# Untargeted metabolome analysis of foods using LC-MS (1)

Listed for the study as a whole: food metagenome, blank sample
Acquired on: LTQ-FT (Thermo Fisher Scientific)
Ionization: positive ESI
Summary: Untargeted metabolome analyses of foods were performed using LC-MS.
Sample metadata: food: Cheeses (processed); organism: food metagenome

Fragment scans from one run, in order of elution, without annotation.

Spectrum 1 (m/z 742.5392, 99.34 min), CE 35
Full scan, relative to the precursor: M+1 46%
601.517,999

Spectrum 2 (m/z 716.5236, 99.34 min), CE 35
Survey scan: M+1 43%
575.506,999

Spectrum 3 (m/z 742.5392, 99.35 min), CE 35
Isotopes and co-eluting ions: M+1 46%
602.519,589|601.577,999

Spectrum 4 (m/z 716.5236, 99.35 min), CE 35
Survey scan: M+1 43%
576.596,117|575.509,999

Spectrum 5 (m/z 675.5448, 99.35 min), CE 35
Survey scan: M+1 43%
658.459,36|657.472,999|
656.271,39|642.335,32|
598.335,99|587.635,35|
336.361,36

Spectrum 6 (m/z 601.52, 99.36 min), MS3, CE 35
527.670,245|509.479,102|
339.515,149|321.206,214|
319.372,562|301.240,122|
265.351,999|263.304,486|
247.303,195|245.255,159

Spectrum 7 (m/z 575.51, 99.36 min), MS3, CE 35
501.644,358|319.318,952|
263.132,999|245.266,538|
239.131,629|221.325,187|
217.182,161|199.196,149|
189.275,391|175.191,276

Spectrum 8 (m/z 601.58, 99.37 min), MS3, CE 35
545.115,612|509.598,711|
339.377,288|319.560,854|
263.434,999|249.369,190|
175.207,907

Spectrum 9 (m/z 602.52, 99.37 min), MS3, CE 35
545.395,239|527.497,216|
321.367,194|319.335,542|
266.362,249|265.307,999|
263.227,517|247.209,354|
245.275,206|175.113,175

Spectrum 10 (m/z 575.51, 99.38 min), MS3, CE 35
557.604,133|501.617,275|
319.460,630|263.169,999|
245.291,588|239.021,621|
221.284,207|207.220,107|
177.098,141|171.211,95

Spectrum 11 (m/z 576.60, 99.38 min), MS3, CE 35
501.689,206|335.309,114|
319.364,448|283.486,105|
264.320,152|263.335,999|
245.178,339|239.187,610|
189.182,149|163.223,124

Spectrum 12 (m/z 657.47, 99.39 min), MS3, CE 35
598.405,999|474.858,105|
474.206,193|171.961,284

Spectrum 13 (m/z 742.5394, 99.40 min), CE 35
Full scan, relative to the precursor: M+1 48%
603.560,999|602.601,445|
601.584,105

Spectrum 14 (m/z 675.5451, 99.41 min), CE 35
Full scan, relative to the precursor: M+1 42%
658.557,812|657.515,999|
640.235,40|618.421,32|
573.709,31|438.348,36|
314.988,31

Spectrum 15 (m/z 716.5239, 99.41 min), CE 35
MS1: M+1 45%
577.555,999|576.567,375|
575.516,103

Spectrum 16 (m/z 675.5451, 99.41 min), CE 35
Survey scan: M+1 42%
661.338,35|659.645,999|
658.411,391|599.512,49|
536.486,50|473.338,30|
421.275,93

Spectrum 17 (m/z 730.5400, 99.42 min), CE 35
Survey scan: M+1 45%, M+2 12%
589.519,999|580.340,33|
575.697,31

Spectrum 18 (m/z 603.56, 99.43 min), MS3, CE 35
529.542,568|339.593,797|
321.453,269|320.102,376|
266.414,832|265.394,777|
264.216,999|222.421,468|
219.419,258|191.303,375

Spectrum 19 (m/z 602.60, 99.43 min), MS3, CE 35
528.645,362|496.952,740|
247.262,319|232.642,999

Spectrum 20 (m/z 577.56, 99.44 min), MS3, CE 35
502.519,977|320.404,770|
319.402,388|264.302,684|
263.344,999|246.243,895|
239.959,525|238.891,548|
222.133,406|189.172,410

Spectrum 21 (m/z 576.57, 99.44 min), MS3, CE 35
502.579,612|319.416,999|
312.778,420|265.189,368|
264.386,446|246.043,477|
240.337,550|239.126,409|
237.375,596|182.080,320

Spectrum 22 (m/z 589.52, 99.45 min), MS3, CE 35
533.609,303|515.559,291|
335.357,601|319.359,642|
301.161,444|263.154,999|
251.462,461|245.268,586|
185.184,509|177.100,298

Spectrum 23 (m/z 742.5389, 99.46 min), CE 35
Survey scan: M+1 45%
603.542,999|602.810,248|
601.499,51

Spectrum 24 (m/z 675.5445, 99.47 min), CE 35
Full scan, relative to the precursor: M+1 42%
658.489,361|657.495,999|
645.543,34|629.815,30|
598.255,31|587.600,108|
398.818,38

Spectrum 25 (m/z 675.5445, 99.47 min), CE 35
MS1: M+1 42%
659.642,999|658.237,63|
647.816,50|641.837,58|
621.404,48|589.470,78|
573.472,54|543.856,53|
473.346,69|339.146,119

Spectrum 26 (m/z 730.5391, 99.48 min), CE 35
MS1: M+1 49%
589.560,999|575.483,40

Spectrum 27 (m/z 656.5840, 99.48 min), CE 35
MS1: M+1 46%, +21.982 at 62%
639.094,84|523.473,612|
495.481,511|467.528,415|
439.489,274|411.428,724|
383.398,999|355.245,52

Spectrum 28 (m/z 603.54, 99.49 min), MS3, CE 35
529.379,283|339.405,454|
319.640,188|302.582,138|
267.379,207|266.347,292|
265.344,999|264.311,324|
263.247,169|245.463,154

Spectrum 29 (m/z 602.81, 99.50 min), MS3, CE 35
528.803,429|417.286,300|
321.409,813|320.462,367|
304.421,400|266.667,358|
265.320,999|264.086,496|
249.313,341|197.992,400

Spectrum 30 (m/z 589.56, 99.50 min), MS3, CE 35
533.489,377|319.406,648|
263.329,609|253.019,795|
245.404,492|235.445,999

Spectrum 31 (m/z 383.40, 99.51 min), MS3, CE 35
210.939,999|155.247,138

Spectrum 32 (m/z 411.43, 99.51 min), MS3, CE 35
316.661,213|245.731,76|
239.557,155|210.851,517|
182.844,212|136.838,243|
126.774,999

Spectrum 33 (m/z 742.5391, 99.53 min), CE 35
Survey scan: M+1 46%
603.616,999|602.541,569|
601.553,110

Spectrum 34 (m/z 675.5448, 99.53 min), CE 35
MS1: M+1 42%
658.565,243|657.443,999|
598.407,54|559.505,38|
492.325,63|474.725,33

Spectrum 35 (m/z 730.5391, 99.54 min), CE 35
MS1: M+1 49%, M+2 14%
589.514,999|575.617,34

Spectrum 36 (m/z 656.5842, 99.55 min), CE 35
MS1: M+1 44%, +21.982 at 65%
639.433,75|523.513,650|
495.445,530|467.499,483|
439.453,251|411.348,591|
383.439,999|355.358,44

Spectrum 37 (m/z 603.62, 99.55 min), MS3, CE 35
529.728,542|359.568,243|
339.407,641|324.552,246|
323.255,544|320.371,299|
266.255,837|265.319,999|
263.140,787|237.355,371

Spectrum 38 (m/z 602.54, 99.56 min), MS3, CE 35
408.663,672|283.195,780|
266.279,206|264.986,999|
245.242,451|219.167,276|
175.218,292

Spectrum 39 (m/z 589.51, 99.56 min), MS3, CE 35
515.523,302|369.621,200|
327.471,322|319.342,999|
301.329,296|265.534,266|
263.272,736|253.301,680|
215.145,155|189.222,464

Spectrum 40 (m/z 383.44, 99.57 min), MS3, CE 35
229.334,133|211.206,757|
182.910,999|155.069,143|
154.437,558|136.967,420|
123.218,232

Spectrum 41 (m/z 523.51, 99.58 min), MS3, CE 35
398.354,237|239.236,779|
211.101,999

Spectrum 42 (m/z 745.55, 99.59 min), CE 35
728.332,125|713.253,33|
604.588,999|603.660,288|
602.620,210

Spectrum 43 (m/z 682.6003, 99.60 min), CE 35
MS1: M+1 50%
665.706,197|549.500,450|
521.543,278|493.517,573|
465.499,225|439.367,152|
437.350,415|411.460,193|
409.330,123|383.338,999

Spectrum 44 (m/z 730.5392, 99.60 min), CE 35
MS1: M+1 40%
590.558,902|589.551,999|
575.546,57

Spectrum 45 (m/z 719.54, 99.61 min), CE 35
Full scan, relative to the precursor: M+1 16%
578.628,638|577.600,999|
576.702,261|575.516,43

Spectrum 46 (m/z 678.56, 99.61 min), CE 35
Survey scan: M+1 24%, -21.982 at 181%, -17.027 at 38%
661.453,999|660.650,948|
659.676,938|589.576,241|
543.461,183|537.463,410|
523.810,633|499.061,173|
417.154,179|323.280,244

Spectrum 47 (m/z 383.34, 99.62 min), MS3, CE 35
375.731,454|239.208,533|
210.973,331|182.917,398|
175.672,109|155.056,999|
137.060,163|126.881,120

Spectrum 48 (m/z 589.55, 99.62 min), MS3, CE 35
515.546,999|401.662,291|
327.462,318|319.529,498|
311.714,313|263.251,792|
255.192,260|253.072,646|
215.359,368|175.167,330

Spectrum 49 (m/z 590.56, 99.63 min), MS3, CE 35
533.668,232|516.344,240|
515.472,368|392.079,327|
381.348,297|319.385,999|
263.363,522|253.197,515|
235.129,656|203.123,227

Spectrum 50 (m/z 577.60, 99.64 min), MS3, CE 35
502.972,765|321.436,349|
320.725,999|319.236,746|
314.278,924|297.169,349|
239.045,478|212.814,489|
203.250,365|177.158,472

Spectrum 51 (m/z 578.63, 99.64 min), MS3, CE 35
508.077,304|504.404,284|
478.266,266|442.585,304|
314.115,574|313.423,170|
265.457,246|264.210,342|
191.257,268|190.422,999

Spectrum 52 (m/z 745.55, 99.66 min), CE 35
727.459,40|604.628,999|
603.611,242|602.566,79

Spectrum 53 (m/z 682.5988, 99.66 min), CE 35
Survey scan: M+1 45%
665.415,544|577.653,349|
549.520,999|521.587,535|
493.535,975|465.392,412|
439.536,266|437.390,558|
411.429,207|409.360,171

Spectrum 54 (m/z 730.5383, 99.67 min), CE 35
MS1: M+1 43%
590.623,687|589.530,999|
575.518,52

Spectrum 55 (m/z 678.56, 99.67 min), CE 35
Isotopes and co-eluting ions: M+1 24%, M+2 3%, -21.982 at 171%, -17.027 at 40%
661.337,693|660.694,999|
659.726,894|590.645,237|
589.713,383|573.807,205|
527.297,221|523.451,174|
291.162,166|235.003,170

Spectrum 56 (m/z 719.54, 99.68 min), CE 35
578.561,498|577.585,999|
576.819,240|575.707,74

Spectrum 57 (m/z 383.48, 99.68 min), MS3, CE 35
239.220,196|211.030,49|
193.672,89|183.316,82|
155.104,999|136.955,117|
127.131,74|123.004,57

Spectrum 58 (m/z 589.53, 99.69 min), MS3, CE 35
515.614,370|427.733,172|
362.814,469|335.187,226|
327.237,183|319.270,191|
297.511,184|263.210,999|
253.100,239|189.114,172

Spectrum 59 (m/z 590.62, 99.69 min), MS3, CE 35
328.076,483|327.111,394|
319.682,278|265.434,637|
264.283,999|252.432,925|
237.182,612

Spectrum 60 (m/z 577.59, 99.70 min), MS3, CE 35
503.692,850|345.396,746|
321.432,999|320.487,629|
313.547,693|305.420,620|
265.474,828|264.291,485|
222.964,609|219.538,499

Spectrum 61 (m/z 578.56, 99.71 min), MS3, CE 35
503.645,444|321.527,999|
320.276,348|313.533,792|
267.124,285|266.288,800|
264.200,570|241.243,538|
240.211,290|190.101,506

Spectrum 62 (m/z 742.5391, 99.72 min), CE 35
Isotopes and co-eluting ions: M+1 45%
601.520,999

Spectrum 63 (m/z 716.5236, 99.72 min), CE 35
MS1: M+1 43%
575.484,999

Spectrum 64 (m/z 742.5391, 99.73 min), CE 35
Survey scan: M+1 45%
602.615,362|601.573,999

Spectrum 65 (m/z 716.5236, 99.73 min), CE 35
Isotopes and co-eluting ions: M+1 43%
576.581,184|575.516,999

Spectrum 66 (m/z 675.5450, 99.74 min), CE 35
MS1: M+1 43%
657.464,999|645.167,41|
613.593,54|598.484,106

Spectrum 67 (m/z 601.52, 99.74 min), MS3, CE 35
527.603,531|339.466,360|
321.318,171|319.362,711|
265.204,999|263.331,724|
247.282,377|245.176,244|
221.164,155|185.236,130

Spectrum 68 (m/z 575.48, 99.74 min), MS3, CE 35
519.562,160|501.657,293|
361.421,173|319.360,999|
313.222,221|297.421,170|
263.400,963|245.343,264|
239.030,493|189.389,155

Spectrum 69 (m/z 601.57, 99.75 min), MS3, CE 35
527.573,743|399.664,592|
339.278,449|321.452,223|
319.249,951|265.667,333|
265.037,999|263.252,796|
247.276,830|245.370,410

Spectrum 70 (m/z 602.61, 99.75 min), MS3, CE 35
546.484,179|492.539,399|
319.392,999|266.237,700|
265.363,873|264.160,225|
263.192,452|247.256,608|
245.254,250|174.259,172

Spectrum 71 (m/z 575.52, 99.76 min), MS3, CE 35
501.542,283|483.642,155|
319.336,921|313.397,181|
301.394,172|263.269,999|
245.141,401|239.104,803|
176.987,150|175.139,137

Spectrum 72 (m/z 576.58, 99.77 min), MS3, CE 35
501.493,470|373.497,134|
361.294,188|319.369,999|
313.311,194|263.291,717|
245.379,183|219.286,130|
189.142,233|175.148,318

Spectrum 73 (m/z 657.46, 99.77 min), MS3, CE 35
598.559,999|553.114,148|
474.418,766|277.226,168|
264.178,112|183.877,186

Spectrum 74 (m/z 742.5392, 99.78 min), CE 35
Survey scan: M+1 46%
601.545,999

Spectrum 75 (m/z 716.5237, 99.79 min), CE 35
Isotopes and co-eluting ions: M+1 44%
575.510,999

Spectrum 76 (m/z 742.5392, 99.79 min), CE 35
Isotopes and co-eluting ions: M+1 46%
602.558,999|601.600,231

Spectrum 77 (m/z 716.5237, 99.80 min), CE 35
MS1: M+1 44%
576.530,150|575.519,999

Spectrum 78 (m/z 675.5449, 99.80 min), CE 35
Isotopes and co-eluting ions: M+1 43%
658.538,31|657.591,999|
656.520,57|598.408,125

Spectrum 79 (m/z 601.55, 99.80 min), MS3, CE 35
545.598,260|527.598,580|
321.301,242|319.379,675|
265.343,999|263.293,660|
247.232,330|245.414,263|
235.187,206|189.124,133

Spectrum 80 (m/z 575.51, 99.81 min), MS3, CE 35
501.586,675|319.365,999|
313.404,295|301.447,183|
263.277,973|245.232,534|
239.115,645|237.175,153|
203.072,169|162.941,137

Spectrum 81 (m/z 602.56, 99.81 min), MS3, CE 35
528.508,346|527.507,304|
510.519,268|319.366,999|
301.379,319|289.441,332|
266.358,454|265.260,845|
263.285,623|245.364,265

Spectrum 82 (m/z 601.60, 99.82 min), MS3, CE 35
337.052,209|321.567,644|
319.563,703|265.237,999|
263.231,771|252.882,127|
247.526,252|221.253,70|
203.189,111|199.194,182

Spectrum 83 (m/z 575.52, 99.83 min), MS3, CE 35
501.550,395|319.367,553|
301.155,344|263.287,999|
259.127,104|245.488,182|
239.133,637|199.203,105|
189.201,106|175.285,187

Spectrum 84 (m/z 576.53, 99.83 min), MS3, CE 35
501.460,446|335.460,160|
319.366,999|313.394,111|
301.282,171|263.293,814|
245.339,203|239.069,653|
221.261,196|174.886,139

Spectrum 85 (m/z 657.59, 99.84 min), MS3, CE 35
598.394,999|474.389,295|
390.496,300|236.411,342

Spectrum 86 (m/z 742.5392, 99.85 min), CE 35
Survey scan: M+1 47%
601.587,999

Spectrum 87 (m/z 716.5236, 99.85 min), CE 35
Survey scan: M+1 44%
575.531,999

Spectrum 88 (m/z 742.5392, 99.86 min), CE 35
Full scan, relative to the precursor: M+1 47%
602.558,958|601.583,999

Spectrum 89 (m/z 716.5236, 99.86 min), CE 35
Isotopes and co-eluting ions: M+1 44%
576.605,133|575.498,999

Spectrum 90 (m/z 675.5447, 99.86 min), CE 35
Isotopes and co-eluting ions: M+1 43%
657.508,999|377.171,31

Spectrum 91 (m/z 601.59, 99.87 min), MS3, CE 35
545.301,144|527.715,335|
339.258,93|321.468,184|
319.392,644|301.538,77|
265.284,999|263.265,559|
247.299,231|245.266,181

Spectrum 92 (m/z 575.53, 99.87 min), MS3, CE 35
557.504,86|519.489,237|
501.507,419|319.363,884|
301.473,215|297.413,175|
263.302,999|259.285,84|
245.271,224|239.175,492

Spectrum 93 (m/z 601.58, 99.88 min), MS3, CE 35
527.573,291|509.559,108|
339.386,125|321.448,268|
319.341,626|265.295,999|
263.365,493|247.260,250|
245.242,195|171.053,106

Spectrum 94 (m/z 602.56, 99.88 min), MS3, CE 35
527.765,182|509.796,260|
321.391,271|319.349,504|
265.326,999|264.652,202|
263.285,432|245.462,218|
221.347,309|203.254,220

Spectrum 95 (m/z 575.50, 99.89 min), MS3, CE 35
519.664,171|501.523,343|
319.368,659|263.267,999|
245.161,220|239.017,497|
221.224,156|203.209,129|
189.104,114|175.165,100

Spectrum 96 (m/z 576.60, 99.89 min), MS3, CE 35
501.682,375|320.398,518|
319.343,977|264.093,513|
263.206,879|245.349,528|
238.943,999|189.063,474|
187.206,381|175.171,394

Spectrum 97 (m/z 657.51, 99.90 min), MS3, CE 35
648.659,179|598.365,999|
516.972,63|481.132,101|
454.186,165|319.575,303|
318.389,95|282.171,69|
264.480,146|236.157,255

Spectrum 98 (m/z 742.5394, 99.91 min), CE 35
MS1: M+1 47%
603.544,999|602.588,530|
601.653,84

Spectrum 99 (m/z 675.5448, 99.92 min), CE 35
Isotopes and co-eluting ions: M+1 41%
658.586,140|657.469,999|
598.321,79|587.706,46

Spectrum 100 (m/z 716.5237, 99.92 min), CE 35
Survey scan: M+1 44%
577.505,999|576.551,822|
575.698,155

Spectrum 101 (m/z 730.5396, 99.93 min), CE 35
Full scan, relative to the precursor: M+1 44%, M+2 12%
589.613,999|580.522,46|
575.613,49

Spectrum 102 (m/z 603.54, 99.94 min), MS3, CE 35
529.676,229|510.258,185|
339.430,509|311.406,247|
266.306,258|265.264,999|
264.370,188|263.142,227|
245.330,200|191.214,318

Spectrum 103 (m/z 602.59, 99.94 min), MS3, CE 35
546.641,415|527.835,477|
374.535,252|372.822,780|
321.184,310|320.457,515|
264.839,478|263.269,999|
196.253,311|177.271,643

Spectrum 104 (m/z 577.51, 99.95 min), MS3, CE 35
321.597,199|320.448,377|
319.320,407|313.138,182|
265.281,999|264.257,620|
263.226,419|239.070,686|
193.262,274|190.143,212

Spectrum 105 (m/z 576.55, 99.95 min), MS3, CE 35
502.666,705|320.420,699|
319.238,590|298.571,314|
264.226,796|263.229,969|
246.382,504|245.341,275|
240.087,626|239.190,999

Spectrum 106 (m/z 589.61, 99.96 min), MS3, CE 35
533.344,537|515.745,999|
327.458,707|319.318,888|
263.261,301|253.138,655|
245.067,294|235.256,656|
181.057,307|175.135,551

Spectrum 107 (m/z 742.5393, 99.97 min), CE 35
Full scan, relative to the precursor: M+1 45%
603.618,999|602.612,205|
601.570,58

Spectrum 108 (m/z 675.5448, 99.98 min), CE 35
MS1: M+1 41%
659.255,102|658.543,999|
657.431,391|617.744,89|
588.373,39|560.385,69|
535.482,68|469.092,59|
416.160,191|281.276,36

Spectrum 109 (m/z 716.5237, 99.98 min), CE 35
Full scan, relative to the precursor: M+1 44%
577.556,999|576.594,983|
575.719,231

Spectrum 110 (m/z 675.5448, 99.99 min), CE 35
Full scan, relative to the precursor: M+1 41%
659.537,999|658.469,386|
589.443,195|562.123,65|
534.609,50|505.602,46|
449.520,53|383.298,85|
335.330,49|331.399,48

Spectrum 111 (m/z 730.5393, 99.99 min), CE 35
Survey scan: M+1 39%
589.516,999|580.609,37|
575.656,52

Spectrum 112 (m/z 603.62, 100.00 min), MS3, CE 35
547.126,194|528.373,195|
347.353,272|339.358,999|
321.715,378|266.266,431|
265.326,301|264.418,363|
263.146,298|248.274,263

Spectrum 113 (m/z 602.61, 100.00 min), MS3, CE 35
528.844,242|415.780,283|
266.525,592|265.308,999|
264.212,435|247.206,468|
244.060,370

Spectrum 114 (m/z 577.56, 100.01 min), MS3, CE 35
503.683,388|321.483,468|
320.381,751|319.595,475|
313.402,854|264.257,999|
263.279,436|245.364,592|
239.191,820|218.426,624

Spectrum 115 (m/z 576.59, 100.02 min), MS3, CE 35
502.508,308|320.574,597|
319.394,616|264.458,262|
263.197,999|261.498,355|
240.427,591|239.479,405|
189.155,299|175.179,405

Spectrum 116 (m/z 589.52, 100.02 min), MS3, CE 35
515.429,435|327.369,194|
319.356,517|265.516,390|
263.300,999|253.142,488|
245.178,389|187.246,243|
177.064,212|175.147,498

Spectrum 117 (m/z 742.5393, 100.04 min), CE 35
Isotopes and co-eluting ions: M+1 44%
603.662,999|602.709,242|
601.467,99

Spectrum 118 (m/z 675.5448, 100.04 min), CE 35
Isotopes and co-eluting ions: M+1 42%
658.429,510|657.472,999|
599.380,66|598.444,157|
560.307,38|535.323,57|
330.241,55
